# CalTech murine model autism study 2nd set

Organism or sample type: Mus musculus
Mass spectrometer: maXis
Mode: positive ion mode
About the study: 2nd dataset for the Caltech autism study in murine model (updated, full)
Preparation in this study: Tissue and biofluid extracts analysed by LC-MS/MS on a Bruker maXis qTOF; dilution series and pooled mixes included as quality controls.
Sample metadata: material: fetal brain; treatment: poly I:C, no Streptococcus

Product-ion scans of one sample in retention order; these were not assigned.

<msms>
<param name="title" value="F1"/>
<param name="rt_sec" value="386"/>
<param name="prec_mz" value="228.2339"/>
<mass>83.0853 84.0808 163.9645 181.1647 203.0581 207.1427 211.2093 213.0452 218.2351 228.2337</mass>
<I>0.03 0.07 0.04 0.02 0.03 0.03 0.03 0.02 0.03 1.00</I>
</msms>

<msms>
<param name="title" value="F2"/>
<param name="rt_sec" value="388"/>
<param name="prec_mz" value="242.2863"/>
<mass>86.1028 121.0892 168.9820 171.0032 171.1141 172.9793 175.1173 187.0407 189.0558 191.0006 242.2872</mass>
<I>0.08 0.05 0.05 0.10 0.06 0.07 0.04 0.06 0.06 0.06 1.00</I>
</msms>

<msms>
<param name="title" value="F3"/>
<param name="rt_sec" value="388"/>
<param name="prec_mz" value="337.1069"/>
<mass>109.1021 153.0916 160.0093 244.9007 246.9014 263.9970 320.3036 337.1062</mass>
<I>0.08 0.05 0.07 0.06 0.08 0.12 0.06 1.00</I>
</msms>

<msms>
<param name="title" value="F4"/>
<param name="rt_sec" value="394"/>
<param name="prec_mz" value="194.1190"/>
<mass>128.0493 135.0439 140.0428 143.0953 147.0482 157.0148 166.0794 169.9410 179.0959 190.9862 194.1211</mass>
<I>0.13 0.16 0.08 0.08 0.08 0.08 0.05 0.08 0.08 0.11 1.00</I>
</msms>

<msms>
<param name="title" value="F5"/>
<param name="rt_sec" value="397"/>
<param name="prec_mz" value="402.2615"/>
<mass>81.0729 163.0137 178.0565 181.0274 246.9881 267.1666 268.0717 283.2644 321.2159 331.2191 339.2169 340.2280 343.2172 344.2166 357.2328 360.6709 361.2043 382.2652 382.7598 385.7602 399.7786 400.2650</mass>
<I>0.22 0.33 0.23 0.27 0.23 0.23 0.32 0.25 0.83 1.00 0.83 0.36 0.26 0.23 0.74 0.25 0.46 0.39 0.36 0.25 0.34 0.27</I>
</msms>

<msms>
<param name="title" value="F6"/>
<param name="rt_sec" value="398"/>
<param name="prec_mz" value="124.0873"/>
<mass>84.9599 124.0874</mass>
<I>0.27 1.00</I>
</msms>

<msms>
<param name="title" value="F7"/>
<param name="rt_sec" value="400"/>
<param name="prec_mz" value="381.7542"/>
<mass>162.1090 176.9650 184.0736 198.9697 222.0807 238.0864 263.9755 293.1745 311.1927 319.9556 334.2030 337.1501 339.2211 353.1795 357.2329 359.2237 365.3284 367.3306 372.7556 373.7648 379.2866 380.2517</mass>
<I>0.11 0.10 0.11 0.13 0.10 0.12 0.10 0.10 0.10 0.13 0.16 0.11 0.11 0.18 0.11 0.15 0.17 0.13 0.13 0.20 1.00 0.31</I>
</msms>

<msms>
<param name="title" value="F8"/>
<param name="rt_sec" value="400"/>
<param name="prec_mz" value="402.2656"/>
<mass>104.1060 163.0129 171.0278 191.9936 240.0796 280.1241 281.1611 303.1849 313.2125 326.1615 331.2188 332.2219 335.2075 339.2246 340.1990 343.1964 357.2349 361.2021 381.7551 382.2529 399.7744 400.1387</mass>
<I>0.12 0.11 0.16 0.10 0.14 0.10 0.12 0.24 0.13 0.11 0.56 0.13 0.11 1.00 0.10 0.17 0.14 0.29 0.27 0.13 0.10 0.10</I>
</msms>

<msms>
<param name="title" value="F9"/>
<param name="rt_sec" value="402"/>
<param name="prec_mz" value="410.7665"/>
<mass>86.0970 125.0022 157.0017 163.0182 197.0486 198.9803 216.9805 225.1544 263.1418 267.1598 280.1294 313.2115 328.3204 339.2252 343.1968 344.1973 361.2075 362.2073 381.7562 385.7487 386.3834 410.7628</mass>
<I>0.13 0.22 0.09 0.18 0.10 0.10 0.08 0.09 0.08 0.09 0.08 0.10 0.08 0.12 1.00 0.16 0.34 0.09 0.14 0.12 0.09 0.71</I>
</msms>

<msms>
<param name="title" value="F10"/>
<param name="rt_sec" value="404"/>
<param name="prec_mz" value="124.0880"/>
<mass>80.0532 84.9633 96.0442 97.0291 116.9743 124.0846</mass>
<I>0.20 0.23 0.25 0.19 0.18 1.00</I>
</msms>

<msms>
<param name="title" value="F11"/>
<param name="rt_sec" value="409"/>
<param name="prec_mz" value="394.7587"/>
<mass>163.0194 180.9610 231.1888 255.2366 258.0476 265.2632 285.1643 303.1484 303.1862 305.1862 313.2111 317.2093 331.2162 332.2151 333.1918 349.2289 353.2679 372.7546 373.2538 381.7528 382.2689 382.7537</mass>
<I>0.21 0.13 0.09 0.20 0.09 0.08 0.09 0.10 0.50 0.09 0.38 0.09 1.00 0.16 0.14 0.16 0.09 0.33 0.11 0.53 0.10 0.17</I>
</msms>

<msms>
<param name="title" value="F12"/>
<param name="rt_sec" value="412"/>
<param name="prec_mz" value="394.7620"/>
<mass>270.0098 276.9863 285.1745 295.1912 303.1887 304.1926 313.2038 321.1897 331.2147 332.2183 333.2117 340.1821 349.2293 351.1866 373.2512 373.7503 381.7558 382.7569 385.7535 391.2225 391.8707 392.2330</mass>
<I>0.13 0.09 0.13 0.10 1.00 0.18 0.41 0.20 0.71 0.30 0.08 0.08 0.13 0.08 0.18 0.10 0.57 0.10 0.08 0.08 0.10 0.10</I>
</msms>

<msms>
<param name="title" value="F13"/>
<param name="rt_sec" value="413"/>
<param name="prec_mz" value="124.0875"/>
<mass>112.0353 124.0894</mass>
<I>0.72 1.00</I>
</msms>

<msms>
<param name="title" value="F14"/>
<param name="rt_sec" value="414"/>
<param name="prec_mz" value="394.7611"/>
<mass>86.0993 162.9507 184.0741 285.1740 295.1971 297.2153 303.1862 304.1937 313.2069 321.1942 331.2192 332.2225 372.7455 373.2516 373.7664 381.7569 382.2546 382.7183 383.2662 390.7759 391.2392 392.7762</mass>
<I>0.09 0.22 0.11 0.34 0.10 0.12 0.69 0.18 0.35 0.14 1.00 0.10 0.31 0.24 0.11 0.57 0.36 0.10 0.10 0.29 0.13 0.17</I>
</msms>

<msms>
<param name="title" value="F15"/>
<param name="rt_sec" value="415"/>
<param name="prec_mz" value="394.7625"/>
<mass>86.0997 161.0181 165.0207 184.0737 285.1747 295.1944 303.1853 304.0825 304.1859 310.1440 313.2055 327.1777 327.2152 331.1667 331.2181 332.2193 334.2071 339.2209 372.7492 381.7541 382.2608 391.2173</mass>
<I>0.23 0.08 0.10 0.11 0.24 0.26 0.88 0.09 0.18 0.08 0.31 0.09 0.09 0.08 1.00 0.21 0.08 0.09 0.33 0.47 0.20 0.11</I>
</msms>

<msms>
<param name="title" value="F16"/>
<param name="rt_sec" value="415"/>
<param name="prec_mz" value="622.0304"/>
<mass>163.0175 184.0589 237.0342 240.1122 246.9244 247.9361 254.9319 265.9468 269.9322 274.0944 287.9488 350.3063 363.2953 386.7728 393.9843 475.9859 477.9806 479.3191 505.3280 564.6766 577.7308 622.0304</mass>
<I>0.04 0.05 0.05 0.04 0.04 0.05 0.06 0.04 0.04 0.10 0.06 0.06 0.05 0.04 0.04 0.10 0.07 0.05 0.04 0.05 0.05 1.00</I>
</msms>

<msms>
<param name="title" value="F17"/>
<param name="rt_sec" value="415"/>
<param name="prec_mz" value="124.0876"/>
<mass>84.9602 124.0905</mass>
<I>0.27 1.00</I>
</msms>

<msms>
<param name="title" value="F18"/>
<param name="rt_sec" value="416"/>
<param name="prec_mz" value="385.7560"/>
<mass>86.0990 104.1079 125.0011 156.9952 196.0847 216.9782 219.1714 295.1929 303.1847 311.1894 312.2000 313.2125 329.1419 329.2024 331.2127 332.2182 339.2208 349.2316 357.2336 365.3179 374.7190 385.7522</mass>
<I>0.11 0.21 0.10 0.10 0.11 0.12 0.15 0.12 0.31 0.41 0.19 0.35 0.12 0.52 1.00 0.20 0.29 0.22 0.14 0.13 0.10 0.25</I>
</msms>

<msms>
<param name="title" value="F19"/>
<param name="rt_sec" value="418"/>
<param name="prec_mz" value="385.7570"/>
<mass>125.0011 163.0174 164.0230 181.0268 198.9712 216.9784 219.1822 227.7844 240.0906 289.0995 303.1872 311.1946 313.2020 329.2057 330.2019 331.2158 357.2350 365.7694 367.3486 373.7589 383.2812 385.7536</mass>
<I>0.14 0.47 0.11 0.13 0.11 0.17 0.19 0.16 0.11 0.11 0.31 0.64 0.30 0.31 0.15 1.00 0.26 0.11 0.15 0.18 0.23 0.23</I>
</msms>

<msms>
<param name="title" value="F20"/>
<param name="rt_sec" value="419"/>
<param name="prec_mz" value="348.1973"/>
<mass>99.9694 133.1062 163.0311 175.0412 186.0477 203.1438 213.0279 219.1751 220.1829 227.0802 259.1662 279.0838 281.1389 282.1444 299.1453 303.2366 317.1455 318.1456 321.1328 335.1543 346.2206 348.1992</mass>
<I>0.04 0.05 0.04 0.04 0.05 0.19 0.03 0.65 0.04 0.03 0.05 0.04 0.05 0.03 0.04 0.04 0.07 0.04 0.03 0.38 0.03 1.00</I>
</msms>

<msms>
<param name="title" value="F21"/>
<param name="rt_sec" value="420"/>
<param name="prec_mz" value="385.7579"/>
<mass>86.0984 124.9974 150.9758 161.1334 163.0171 164.0218 180.9551 181.0280 197.1344 198.9676 286.2586 293.1808 303.1866 311.1885 312.1978 313.2087 329.2043 331.1821 331.2152 339.2258 357.2400 385.7549</mass>
<I>0.53 0.23 0.18 0.17 0.51 0.21 0.30 0.37 0.22 0.23 0.20 0.52 0.98 0.97 0.22 0.59 1.00 0.38 0.72 0.42 0.24 0.93</I>
</msms>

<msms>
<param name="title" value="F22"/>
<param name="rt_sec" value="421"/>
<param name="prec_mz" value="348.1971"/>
<mass>81.0740 133.0997 137.0499 143.0055 145.1023 147.1110 180.1857 203.1494 204.1152 218.9892 219.1755 220.1759 233.1122 259.1734 262.9048 299.8047 301.9801 323.9240 334.9444 335.1570 338.8572 348.1976</mass>
<I>0.09 0.06 0.08 0.06 0.05 0.06 0.13 0.10 0.06 0.06 0.78 0.12 0.09 0.08 0.12 0.06 0.07 0.06 0.06 0.33 0.06 1.00</I>
</msms>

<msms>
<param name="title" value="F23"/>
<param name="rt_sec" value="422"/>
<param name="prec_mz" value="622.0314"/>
<mass>113.0625 129.0875 210.9229 254.9053 264.2668 289.9425 290.9278 331.9564 338.0692 350.8702 393.9657 450.2980 540.0008 546.6924 555.0518 557.9639 588.9080 608.6787 609.9880 619.3550 619.4446 622.0316</mass>
<I>0.04 0.04 0.05 0.04 0.08 0.11 0.04 0.05 0.04 0.04 0.08 0.07 0.04 0.05 0.04 0.05 0.04 0.04 0.04 0.07 0.05 1.00</I>
</msms>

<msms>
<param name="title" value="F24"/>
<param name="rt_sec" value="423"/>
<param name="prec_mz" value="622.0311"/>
<mass>145.9465 167.0400 182.9724 252.8855 274.1082 288.9344 289.9399 341.2428 349.9758 351.9626 372.3516 393.9942 394.9630 413.9678 477.9873 486.3446 540.0037 558.0057 598.7198 619.3730 620.3738 622.0275</mass>
<I>0.06 0.05 0.05 0.05 0.06 0.09 0.07 0.05 0.05 0.06 0.07 0.06 0.06 0.05 0.10 0.06 0.12 0.06 0.06 0.11 0.09 1.00</I>
</msms>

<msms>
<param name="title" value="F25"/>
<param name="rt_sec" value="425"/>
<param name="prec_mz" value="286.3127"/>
<mass>107.0848 116.9710 237.0688 246.0837 255.0882 264.1332 275.8824 279.9119 284.2889 286.3129</mass>
<I>0.09 0.14 0.09 0.09 0.11 0.14 0.09 0.09 0.14 1.00</I>
</msms>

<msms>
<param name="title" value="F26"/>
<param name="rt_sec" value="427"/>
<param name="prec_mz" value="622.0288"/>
<mass>149.0576 179.1093 247.9340 274.1013 289.9443 290.9497 291.9425 293.1096 296.1209 329.9597 333.9445 334.9364 352.9801 411.7794 413.9808 435.2585 477.0026 478.9941 514.2626 540.0049 619.3654 622.0266</mass>
<I>0.05 0.07 0.10 0.06 0.10 0.06 0.06 0.05 0.04 0.07 0.09 0.07 0.04 0.04 0.06 0.05 0.04 0.05 0.05 0.10 0.06 1.00</I>
</msms>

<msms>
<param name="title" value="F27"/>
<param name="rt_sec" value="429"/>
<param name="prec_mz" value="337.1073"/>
<mass>135.0464 179.0962 194.1908 199.0269 216.1004 283.0228 296.8976 335.2186 335.2566 337.1110</mass>
<I>0.06 0.08 0.08 0.09 0.04 0.07 0.12 0.10 0.06 1.00</I>
</msms>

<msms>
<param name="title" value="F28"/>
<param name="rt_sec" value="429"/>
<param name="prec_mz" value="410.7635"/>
<mass>121.0637 125.0020 163.0151 265.1140 285.1400 292.6854 303.1817 313.2081 331.2003 332.2224 339.2253 343.1959 344.1245 344.1995 357.2393 361.2097 382.2578 386.2563 393.2811 396.7626 403.7713 410.7581</mass>
<I>0.15 0.14 0.52 0.14 0.22 0.19 0.19 0.50 0.17 0.29 0.18 0.73 0.19 0.24 0.21 0.71 0.15 0.19 0.22 0.14 0.14 1.00</I>
</msms>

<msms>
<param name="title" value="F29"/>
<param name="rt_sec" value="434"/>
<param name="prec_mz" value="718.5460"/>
<mass>125.0024 184.0745 239.2332 264.2746 274.0983 308.3000 339.0682 339.2248 339.2936 434.5311 505.8196 549.4866 551.3885 555.2449 577.5199 578.5144 579.5393 580.8115 597.1628 613.3594 639.2823 706.5544</mass>
<I>0.09 0.40 0.15 0.09 0.19 0.09 0.09 0.16 0.15 0.09 0.09 0.11 0.11 0.09 1.00 0.63 0.18 0.11 0.09 0.10 0.08 0.21</I>
</msms>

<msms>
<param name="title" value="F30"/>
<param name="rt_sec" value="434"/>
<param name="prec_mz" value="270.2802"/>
<mass>83.0840 85.1007 115.0787 132.0790 166.9891 228.2298 228.8836 229.2317 231.0864 270.2834</mass>
<I>0.09 0.11 0.07 0.06 0.07 0.07 0.06 0.08 0.09 1.00</I>
</msms>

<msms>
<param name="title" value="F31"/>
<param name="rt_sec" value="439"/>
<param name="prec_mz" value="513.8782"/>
<mass>125.0009 163.0149 239.2305 257.2509 293.1814 303.1861 311.1902 313.2077 329.2032 331.2191 332.2204 349.2305 385.7588 386.2540 386.7594 394.7604 395.2678 417.2405 476.2759 476.3150 478.3304 479.3305</mass>
<I>0.12 0.18 0.24 0.16 0.12 0.25 0.50 0.38 0.49 0.46 0.19 0.14 1.00 0.30 0.12 0.40 0.60 0.13 0.15 0.39 0.67 0.26</I>
</msms>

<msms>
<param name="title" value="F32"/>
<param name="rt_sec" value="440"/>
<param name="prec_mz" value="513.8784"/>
<mass>109.1026 163.0164 257.2444 275.2595 285.1823 303.1906 311.1914 313.2097 314.2150 329.2039 331.2164 332.2147 339.2242 349.2263 385.7543 386.2560 394.7621 395.7661 450.3010 476.3160 478.3282 479.3294</mass>
<I>0.17 0.17 0.33 0.23 0.17 0.16 0.57 0.38 0.16 0.38 0.63 0.18 0.24 0.20 0.79 0.34 1.00 0.29 0.16 0.61 0.45 0.21</I>
</msms>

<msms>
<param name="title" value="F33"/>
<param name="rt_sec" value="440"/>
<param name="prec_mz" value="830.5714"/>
<mass>105.0742 146.9823 173.1362 184.0232 184.0748 467.2512 476.3206 478.3232 489.2339 506.3739 625.5185 637.9855 646.5022 647.4971 648.4990 649.5102 693.0531 706.5551 754.2247 771.4918 828.5505 830.5622</mass>
<I>0.06 0.19 0.08 0.06 0.39 0.06 0.07 0.08 0.12 0.07 0.07 0.05 0.05 0.31 0.24 0.06 0.05 0.05 0.05 0.14 0.05 1.00</I>
</msms>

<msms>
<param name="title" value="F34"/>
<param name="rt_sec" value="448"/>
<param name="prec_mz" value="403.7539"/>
<mass>98.0587 153.0043 183.0383 184.0750 216.9741 258.2462 303.1895 311.1927 312.0206 313.2031 329.2021 331.2144 332.1825 343.1926 346.2057 349.1833 361.2228 369.1943 385.7531 394.7718 395.7671 403.7578</mass>
<I>0.17 0.16 0.19 0.20 0.16 0.16 0.36 0.89 0.16 0.20 0.33 1.00 0.16 0.17 0.29 0.18 0.18 0.30 0.35 0.32 0.26 0.24</I>
</msms>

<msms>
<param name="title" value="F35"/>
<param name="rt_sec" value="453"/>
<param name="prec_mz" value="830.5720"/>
<mass>81.0711 86.0987 146.9829 147.0112 184.0776 341.3105 576.2430 626.5261 627.5398 647.5079 648.5016 649.5198 650.5248 719.2100 753.1599 771.4950 772.4895 827.4603 828.3452 828.4375 828.5386 830.5631</mass>
<I>0.04 0.06 0.17 0.04 0.25 0.05 0.05 0.04 0.04 0.25 0.10 0.10 0.05 0.05 0.06 0.18 0.14 0.10 0.05 0.08 0.05 1.00</I>
</msms>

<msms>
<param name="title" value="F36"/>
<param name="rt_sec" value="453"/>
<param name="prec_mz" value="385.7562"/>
<mass>86.0955 125.0015 137.0029 163.0183 173.0350 216.9816 240.0383 267.2592 295.1660 311.1890 313.2063 329.2007 331.1674 331.2166 332.2234 338.3259 339.2174 370.2842 374.7839 383.2786 384.2383 385.7528</mass>
<I>0.16 0.11 0.12 0.09 0.10 0.15 0.09 0.10 0.10 0.46 0.31 1.00 0.10 0.81 0.16 0.09 0.13 0.13 0.10 0.16 0.10 0.25</I>
</msms>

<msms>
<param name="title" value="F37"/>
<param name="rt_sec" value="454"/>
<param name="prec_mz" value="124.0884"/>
<mass>80.0495 124.0892</mass>
<I>0.28 1.00</I>
</msms>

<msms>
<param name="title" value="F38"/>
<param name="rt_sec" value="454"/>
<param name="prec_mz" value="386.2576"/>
<mass>86.0996 125.0008 163.0170 171.1588 180.9587 184.0714 216.9767 244.1338 298.8089 303.1836 311.1930 313.2060 329.2062 331.2192 332.2248 333.2337 338.3476 339.2251 365.3714 384.2390 384.2653 386.2573</mass>
<I>0.08 0.17 0.28 0.08 0.07 0.12 0.14 0.07 0.07 0.27 0.33 0.47 0.30 1.00 0.21 0.13 0.31 0.12 0.10 0.08 0.07 0.32</I>
</msms>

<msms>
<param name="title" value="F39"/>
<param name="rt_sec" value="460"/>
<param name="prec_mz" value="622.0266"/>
<mass>99.0783 115.0847 168.0713 176.9727 184.0759 204.1526 204.9731 248.9848 261.7078 264.2605 290.9290 292.1061 328.9169 331.9552 333.9535 378.0725 393.9751 475.9843 477.9987 619.3326 619.3848 622.0331</mass>
<I>0.05 0.05 0.06 0.06 0.10 0.06 0.05 0.05 0.05 0.05 0.06 0.05 0.05 0.05 0.04 0.05 0.05 0.05 0.10 0.07 0.09 1.00</I>
</msms>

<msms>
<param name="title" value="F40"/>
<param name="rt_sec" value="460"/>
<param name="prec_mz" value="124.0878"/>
<mass>80.0467 103.0897 106.0270 115.9656 119.9756 124.0880</mass>
<I>0.24 0.57 0.20 0.21 0.26 1.00</I>
</msms>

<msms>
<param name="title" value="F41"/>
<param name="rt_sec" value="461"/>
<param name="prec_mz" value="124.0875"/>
<mass>80.0481 81.0541 124.0857</mass>
<I>0.07 0.13 1.00</I>
</msms>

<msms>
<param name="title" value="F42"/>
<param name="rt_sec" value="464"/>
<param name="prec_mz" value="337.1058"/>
<mass>81.0695 114.0629 182.0759 192.9119 266.9068 295.2108 308.9037 317.2051 321.3274 331.2196 332.2227 335.1987 335.2200 337.1062</mass>
<I>0.09 0.09 0.10 0.08 0.16 0.11 0.08 0.10 0.21 0.11 0.12 0.09 0.08 1.00</I>
</msms>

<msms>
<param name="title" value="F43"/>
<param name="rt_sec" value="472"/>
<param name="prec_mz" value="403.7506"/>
<mass>109.0999 127.1137 175.1157 182.0337 185.0182 186.0612 203.0235 265.1452 296.1445 309.1482 311.1915 313.2179 329.2029 331.2169 343.1981 361.2169 365.3434 372.8545 385.3139 385.7443 394.7702 403.7507</mass>
<I>0.24 0.24 0.13 0.14 0.14 0.13 0.16 0.15 0.16 0.22 0.62 0.26 0.21 0.32 0.25 0.19 0.15 0.15 0.16 0.20 1.00 0.21</I>
</msms>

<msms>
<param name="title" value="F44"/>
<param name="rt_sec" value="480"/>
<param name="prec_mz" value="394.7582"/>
<mass>86.0930 143.0011 172.9414 183.0386 199.0270 228.9377 285.1764 294.1763 303.1812 311.1932 313.2092 326.1875 329.1596 331.2215 334.1848 339.1664 351.2883 372.7494 381.7772 382.2588 385.7578 393.1587</mass>
<I>0.39 0.76 0.46 0.57 0.64 0.39 0.67 0.39 0.41 0.39 0.41 0.47 0.96 0.74 0.54 0.44 0.54 0.54 0.50 1.00 0.41 0.60</I>
</msms>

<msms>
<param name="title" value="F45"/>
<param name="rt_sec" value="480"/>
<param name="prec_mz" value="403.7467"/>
<mass>86.0970 163.0171 181.0282 193.0170 218.0491 219.0464 278.1153 311.1983 313.2108 329.1972 331.2198 343.1930 385.7560 389.7582 394.7610 395.2667 395.7594 396.2535 401.2299 401.2723 401.3527 402.1466</mass>
<I>0.35 0.29 0.20 0.20 0.25 0.22 0.23 1.00 0.42 0.22 0.56 0.28 0.21 0.20 0.61 0.43 0.17 0.19 0.17 0.21 0.21 0.17</I>
</msms>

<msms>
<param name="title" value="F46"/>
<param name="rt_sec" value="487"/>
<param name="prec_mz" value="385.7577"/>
<mass>86.0926 125.1336 133.1030 155.0097 157.0506 163.0169 167.0828 172.9501 215.9587 216.0649 297.7799 311.1936 312.1913 313.1996 314.2086 329.2056 331.2169 332.2147 348.2706 357.2322 382.7674 383.3131</mass>
<I>0.21 0.11 0.08 0.09 0.09 0.09 0.08 0.08 0.09 0.11 0.09 0.86 0.13 0.19 0.25 0.39 1.00 0.29 0.09 0.14 0.12 0.20</I>
</msms>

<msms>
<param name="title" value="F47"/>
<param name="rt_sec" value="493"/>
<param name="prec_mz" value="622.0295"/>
<mass>212.9241 228.9338 245.9346 247.2512 247.9336 263.9578 267.9408 278.9986 289.9561 308.0457 308.2946 332.9389 455.9912 475.9945 477.9897 481.2760 557.9978 610.7142 619.3735 620.3744 620.4362 622.0301</mass>
<I>0.05 0.04 0.07 0.04 0.04 0.05 0.08 0.04 0.05 0.04 0.04 0.06 0.11 0.06 0.04 0.04 0.04 0.06 0.08 0.04 0.05 1.00</I>
</msms>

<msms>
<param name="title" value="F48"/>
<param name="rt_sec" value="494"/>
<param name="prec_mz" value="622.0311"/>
<mass>156.0935 197.9896 204.9470 244.9231 274.0928 333.9578 351.9591 361.0337 363.4245 393.9709 395.9791 443.2420 453.2770 477.9224 477.9812 495.9830 522.2836 540.0063 558.0120 619.3656 620.3542 622.0292</mass>
<I>0.04 0.04 0.04 0.04 0.07 0.04 0.05 0.05 0.04 0.04 0.04 0.03 0.04 0.04 0.06 0.03 0.04 0.09 0.05 0.12 0.06 1.00</I>
</msms>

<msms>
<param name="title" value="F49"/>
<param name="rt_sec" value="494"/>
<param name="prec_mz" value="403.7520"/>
<mass>77.0366 83.0863 125.0000 184.0774 187.1138 207.2096 210.9672 311.1848 313.2049 329.1731 329.2060 330.2065 339.2244 383.3273 385.7594 393.2616 394.7536 394.9626 395.1884 395.2696 395.7484 401.3497</mass>
<I>0.17 0.16 0.27 0.16 0.14 0.15 0.16 0.32 0.28 0.18 0.26 0.19 0.18 0.20 0.33 0.21 0.54 0.17 0.16 0.16 0.25 1.00</I>
</msms>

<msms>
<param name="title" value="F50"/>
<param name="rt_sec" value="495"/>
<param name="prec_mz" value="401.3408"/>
<mass>109.1007 131.0883 180.9625 193.1960 201.1309 208.0346 212.8568 246.9545 253.1608 282.1395 311.1331 311.1879 315.2328 331.2111 337.1974 339.2232 340.2262 349.2298 357.2388 383.3336 384.3478 396.7216</mass>
<I>0.34 0.22 0.25 0.21 0.22 0.22 0.21 0.23 0.29 0.22 0.22 0.23 0.28 0.33 0.28 1.00 0.52 0.46 0.52 0.31 0.27 0.24</I>
</msms>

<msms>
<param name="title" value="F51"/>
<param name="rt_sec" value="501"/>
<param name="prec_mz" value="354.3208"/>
<mass>77.0037 85.0456 93.0377 99.0632 129.0762 155.1330 167.1098 174.9958 175.0807 217.0348 261.9241 292.1627 313.1525 313.2909 314.2928 315.8477 331.3008 332.3065 333.3166 343.7947 350.3198 354.3200</mass>
<I>0.18 0.07 0.12 0.09 0.11 0.10 0.14 0.09 0.12 0.10 0.10 0.08 0.14 0.08 0.10 0.12 0.70 0.15 0.08 0.09 0.09 1.00</I>
</msms>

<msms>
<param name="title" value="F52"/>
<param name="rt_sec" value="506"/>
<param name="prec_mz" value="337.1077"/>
<mass>83.0846 204.8805 265.2246 290.8889 294.2668 318.7079 335.2350 335.2662 337.1056</mass>
<I>0.09 0.12 0.10 0.18 0.07 0.11 0.15 0.08 1.00</I>
</msms>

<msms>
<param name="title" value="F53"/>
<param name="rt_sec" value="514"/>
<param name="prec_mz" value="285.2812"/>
<mass>81.0714 83.0855 85.0990 95.0838 107.0850 111.0823 117.0911 123.1186 137.1304 149.1317 167.1438 172.1114 173.0155 173.1580 195.1809 210.8806 215.8981 232.8672 233.9078 261.8932 281.8977 285.2837</mass>
<I>0.09 0.09 0.46 0.15 0.10 0.25 0.09 0.14 0.11 0.11 0.09 0.10 0.09 0.09 0.12 0.09 0.13 0.09 0.12 0.29 0.10 1.00</I>
</msms>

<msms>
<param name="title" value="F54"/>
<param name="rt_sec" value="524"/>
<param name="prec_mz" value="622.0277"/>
<mass>109.1019 125.9927 168.0042 204.9838 245.9330 247.9362 264.2806 311.0816 393.9693 415.9607 439.3563 457.9780 475.9946 523.2882 540.0154 541.0259 557.9972 618.9980 619.3718 620.2031 620.3853 622.0311</mass>
<I>0.05 0.05 0.06 0.05 0.08 0.11 0.04 0.04 0.10 0.05 0.04 0.05 0.08 0.07 0.08 0.04 0.04 0.05 0.29 0.04 0.12 1.00</I>
</msms>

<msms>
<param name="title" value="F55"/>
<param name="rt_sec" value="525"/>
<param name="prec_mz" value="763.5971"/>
<mass>125.0007 184.0750 185.0784 759.5765 760.5851 761.5897</mass>
<I>0.03 1.00 0.10 0.05 0.37 0.17</I>
</msms>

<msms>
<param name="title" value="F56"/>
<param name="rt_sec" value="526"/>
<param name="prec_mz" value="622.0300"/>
<mass>207.9510 215.0613 228.9107 245.9303 248.9747 268.9280 269.9418 285.9502 288.0410 334.9309 336.9417 393.9705 411.9866 422.0456 458.2565 477.9883 540.0134 576.3680 619.3668 620.2993 620.3765 622.0281</mass>
<I>0.03 0.05 0.04 0.04 0.04 0.05 0.03 0.04 0.05 0.04 0.05 0.04 0.05 0.03 0.04 0.05 0.06 0.05 0.19 0.04 0.06 1.00</I>
</msms>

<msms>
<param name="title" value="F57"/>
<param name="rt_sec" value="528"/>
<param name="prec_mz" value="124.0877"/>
<mass>83.0615 96.0417 100.0361 108.0633 115.9694 124.0882</mass>
<I>0.10 0.10 0.08 0.13 0.10 1.00</I>
</msms>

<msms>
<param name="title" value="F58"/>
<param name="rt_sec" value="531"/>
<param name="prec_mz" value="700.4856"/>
<mass>125.0063 184.0740</mass>
<I>0.03 1.00</I>
</msms>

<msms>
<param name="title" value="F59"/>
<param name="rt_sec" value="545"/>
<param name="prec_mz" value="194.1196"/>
<mass>95.0488 135.0445 168.0812 178.0254 194.1203</mass>
<I>0.16 0.47 0.15 0.10 1.00</I>
</msms>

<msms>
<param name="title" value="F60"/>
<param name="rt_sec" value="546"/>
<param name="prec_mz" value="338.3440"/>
<mass>83.0867 97.1018 100.0757 109.1022 121.1054 135.1146 139.1130 153.1136 163.1544 170.1583 219.2119 220.2184 223.1729 237.2249 255.2519 282.2915 295.2025 297.3297 304.3146 321.1948 321.3160 338.3465</mass>
<I>0.06 0.06 0.07 0.05 0.06 0.04 0.06 0.07 0.08 0.07 0.08 0.05 0.08 0.11 0.05 0.06 0.07 0.05 0.07 0.05 0.04 1.00</I>
</msms>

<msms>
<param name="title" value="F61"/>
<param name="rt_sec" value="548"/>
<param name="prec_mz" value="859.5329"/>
<mass>86.0971 125.0035 184.0760 207.9997 263.2602 283.9904 305.9735 306.0165 313.2718 480.2465 599.5046 600.5192 651.5385 673.5309 674.5307 675.5315 677.5533 745.7458 771.4910 856.5936 857.5276 859.5276</mass>
<I>0.16 0.11 0.68 0.91 0.10 0.12 0.12 0.12 0.13 0.10 1.00 0.46 0.29 0.22 0.21 0.12 0.19 0.10 0.10 0.22 0.23 0.34</I>
</msms>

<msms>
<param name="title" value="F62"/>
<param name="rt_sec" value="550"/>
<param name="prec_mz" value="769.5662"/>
<mass>119.0834 138.0608 144.0662 146.9843 184.0745 185.0780 186.0813 264.2728 274.0984 341.3046 366.1629 566.5568 627.5402 628.5408 629.5370 631.5768 721.5529 766.5248 766.5829 767.0443 767.5523 769.5637</mass>
<I>0.09 0.11 0.14 0.09 1.00 0.10 0.11 0.22 0.13 0.16 0.11 0.08 0.79 0.34 0.20 0.09 0.08 0.11 0.22 0.08 0.10 0.30</I>
</msms>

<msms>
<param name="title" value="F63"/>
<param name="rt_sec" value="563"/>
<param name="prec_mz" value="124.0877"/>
<mass>100.0350 115.9669 116.9778 124.0890</mass>
<I>0.10 0.08 0.10 1.00</I>
</msms>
